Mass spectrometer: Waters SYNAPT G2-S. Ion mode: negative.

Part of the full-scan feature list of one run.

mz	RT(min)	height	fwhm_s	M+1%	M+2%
170.046	12.53	2.7e2	27	-	-
148.062	12.53	2.6e2	13	-	-
184.062	12.53	1.9e2	10	-	-
156.031	12.53	1.9e2	6	-	-
141.020	12.53	1.5e2	11	-	-
130.041	12.54	7.0e2	63	-	-
469.286	12.54	4.5e2	13	-	-
858.568	12.54	1.1e2	11	-	-
121.029	12.56	4.5e2	32	-	-
207.994	12.56	3.7e2	15	-	-
143.036	12.56	3.2e2	7	-	-
160.018	12.56	2.8e2	12	-	-
194.973	12.56	1.6e2	34	-	-
327.178	12.56	1.3e2	5	-	-
450.937	12.56	1.1e2	11	-	-
297.152	12.58	2.8e2	11	-	-
109.934	12.58	2.2e2	10	-	-
110.073	12.58	1.2e2	14	-	-
466.917	12.58	9.4e1	12	-	-
469.282	12.59	2.4e2	9	-	-
208.990	12.59	1.8e2	18	-	-
384.192	12.59	1.1e2	6	-	-
144.057	12.59	1.1e2	10	-	-
316.947	12.61	2.0e2	24	-	-
161.046	12.61	1.6e2	17	-	-
169.051	12.63	1.5e2	9	-	-
513.309	12.66	2.5e2	18	-	-
356.163	12.66	1.9e2	12	-	-
214.973	12.66	1.9e2	16	-	-
322.894	12.66	1.8e2	7	-	-
212.984	12.66	1.8e2	18	-	-
163.063	12.66	1.3e2	17	-	-
141.923	12.66	1.2e2	7	-	-
379.155	12.66	1.0e2	6	-	-
395.247	12.69	2.6e2	17	-	-
117.020	12.69	2.4e2	22	-	-
118.041	12.69	2.3e2	19	-	-
393.172	12.69	1.5e2	8	-	-
102.957	12.69	1.4e2	6	-	-
215.991	12.69	1.4e2	13	-	-
144.044	12.69	1.2e2	5	-	-
183.977	12.69	1.1e2	11	-	-
439.961	12.71	2.9e2	15	-	-
173.046	12.71	1.6e2	9	-	-
327.125	12.71	1.4e2	11	-	-
340.202	12.73	5.5e2	16	-	-
269.044	12.73	1.9e2	26	-	-
356.157	12.73	1.7e2	11	-	-
454.951	12.73	1.7e2	34	-	-
341.144	12.73	1.7e2	16	-	-
136.892	12.73	1.5e2	17	-	-
215.503	12.73	1.3e2	8	-	-
428.962	12.73	1.1e2	9	-	-
205.013	12.74	3.2e2	28	-	-
337.039	12.74	2.6e2	13	-	-
353.034	12.74	1.9e2	12	-	-
179.093	12.74	1.5e2	9	-	-
184.062	12.74	1.4e2	5	-	-
383.354	12.74	1.4e2	6	-	-
224.964	12.74	1.3e2	19	-	-
117.928	12.74	1.2e2	15	-	-
149.083	12.74	1.2e2	10	-	-
209.080	12.76	2.3e2	17	-	-
174.078	12.76	2.2e2	33	-	-
525.033	12.76	1.7e2	8	-	-
201.496	12.76	1.2e2	5	-	-
246.992	12.76	1.1e2	11	-	-
481.425	12.78	3.0e2	8	-	-
172.097	12.78	2.1e2	32	-	-
231.014	12.78	1.9e2	23	-	-
391.226	12.78	1.9e2	12	-	-
485.279	12.78	1.2e2	8	-	-
124.945	12.79	2.4e2	8	-	-
333.138	12.79	1.6e2	6	-	-
174.499	12.79	1.6e2	45	-	-
140.941	12.81	4.2e2	8	-	-
151.012	12.81	3.9e2	12	-	-
186.078	12.81	2.4e2	15	-	-
152.939	12.81	1.6e2	9	-	-
383.079	12.81	1.5e2	5	-	-
838.592	12.81	1.5e2	14	-	-
189.039	12.84	7.4e2	46	-	-
198.946	12.84	2.1e2	7	-	-
452.990	12.84	1.0e2	11	-	-
187.005	12.84	9.3e1	10	-	-
365.236	12.86	4.1e2	17	-	-
440.957	12.86	2.6e2	8	-	-
381.234	12.86	1.8e2	11	-	-
264.934	12.86	1.4e2	28	-	-
173.058	12.86	1.2e2	8	-	-
150.067	12.86	1.2e2	10	-	-
441.256	12.86	1.0e2	15	-	-
140.983	12.86	9.9e1	14	-	-
418.026	12.86	7.4e1	9	-	-
107.036	12.87	1.8e2	45	-	-
149.047	12.87	1.8e2	8	-	-
343.027	12.87	1.5e2	18	-	-
267.146	12.87	1.3e2	13	-	-
144.032	12.87	1.1e2	10	-	-
370.983	12.87	1.1e2	9	-	-
434.948	12.87	8.3e1	6	-	-
141.019	12.87	7.3e1	9	-	-
157.051	12.89	3.6e2	34	-	-
132.057	12.89	1.4e2	27	-	-
333.004	12.89	1.2e2	6	-	-
184.098	12.89	1.1e2	7	-	-
483.273	12.91	3.9e2	21	-	-
145.052	12.91	3.7e2	37	-	-
122.035	12.91	3.2e2	21	-	-
439.381	12.91	3.1e2	5	-	-
155.036	12.91	2.7e2	6	-	-
424.976	12.91	2.4e2	16	-	-
359.000	12.91	1.4e2	22	-	-
208.989	12.91	1.2e2	18	-	-
161.084	12.93	3.1e2	15	-	-
134.035	12.93	2.8e2	31	-	-
439.274	12.93	1.8e2	5	-	-
322.892	12.93	1.2e2	12	-	-
341.195	12.93	9.6e1	7	-	-
120.056	12.94	5.6e2	30	-	-
148.052	12.94	2.5e2	9	-	-
124.051	12.94	2.5e2	14	-	-
159.030	12.94	2.0e2	31	-	-
695.546	12.94	1.6e2	22	-	-
667.512	12.94	1.3e2	7	-	-
144.043	12.94	1.3e2	6	-	-
228.978	12.96	2.8e2	9	-	-
407.189	12.96	2.7e2	24	-	-
320.935	12.96	2.7e2	11	-	-
335.226	12.96	1.4e2	7	-	-
835.571	12.96	1.3e2	13	-	-
696.551	12.96	1.3e2	7	-	-
166.954	12.96	8.9e1	9	-	-
116.025	12.98	3.3e2	17	-	-
195.041	12.98	1.7e2	5	-	-
193.087	12.98	1.7e2	15	-	-
171.068	12.98	1.6e2	19	-	-
161.046	12.98	1.6e2	10	-	-
179.951	12.98	1.3e2	19	-	-
178.050	12.99	2.7e2	19	-	-
862.594	12.99	1.1e2	18	-	-
340.203	13.02	7.7e2	22	31	-
180.972	13.02	2.2e2	19	-	-
141.923	13.02	1.9e2	6	-	-
183.004	13.02	1.8e2	7	-	-
187.006	13.02	1.8e2	14	-	-
171.956	13.02	1.7e2	11	-	-
205.978	13.04	5.8e2	5	20	-
808.550	13.04	2.9e2	31	-	-
397.224	13.04	2.2e2	13	-	-
294.181	13.04	2.0e2	17	-	-
244.977	13.04	1.8e2	12	-	-
257.026	13.04	1.8e2	16	-	-
187.075	13.04	1.3e2	11	-	-
377.073	13.04	1.2e2	13	-	-
172.062	13.06	4.0e2	22	-	-
118.041	13.06	2.1e2	16	-	-
215.001	13.07	2.7e2	36	-	-
327.128	13.07	2.3e2	6	-	-
136.051	13.07	2.0e2	25	-	-
208.494	13.07	1.3e2	6	-	-
201.000	13.09	2.5e2	14	-	-
391.227	13.09	1.9e2	14	-	-
117.021	13.09	1.8e2	8	-	-
861.586	13.09	1.6e2	16	-	-
131.036	13.11	6.9e2	29	-	-
103.015	13.11	1.8e2	16	-	-
421.226	13.11	9.0e1	8	-	-
332.921	13.11	8.3e1	10	-	-
326.187	13.13	2.4e2	29	-	-
144.056	13.13	1.8e2	9	-	-
381.173	13.13	1.8e2	10	-	-
744.564	13.13	1.4e2	11	-	-
147.031	13.13	1.3e2	7	-	-
834.567	13.14	2.6e2	15	-	-
182.047	13.14	2.2e2	52	-	-
174.078	13.14	1.8e2	11	-	-
184.062	13.14	1.4e2	17	-	-
370.949	13.14	1.2e2	11	-	-
439.963	13.16	3.0e2	10	-	-
133.052	13.16	2.6e2	16	-	-
379.157	13.16	1.6e2	11	-	-
121.052	13.16	1.0e2	10	-	-
283.265	13.18	1.6e2	9	-	-
132.039	13.18	9.8e1	12	-	-
191.019	13.18	7.6e1	19	-	-
441.252	13.21	1.7e2	18	-	-
209.030	13.22	1.3e2	20	-	-
353.143	13.24	2.5e2	9	-	-
860.581	13.24	2.5e2	4	-	-
120.020	13.24	1.4e2	11	-	-
168.002	13.26	4.4e2	15	-	-
144.922	13.26	4.1e2	8	-	-
125.928	13.26	4.0e2	6	-	-
383.189	13.26	3.2e2	10	-	-
118.924	13.26	2.2e2	8	-	-
187.097	13.26	2.1e2	13	-	-
377.245	13.26	1.9e2	12	-	-
837.589	13.26	1.5e2	4	-	-
205.966	13.27	7.0e2	8	-	-
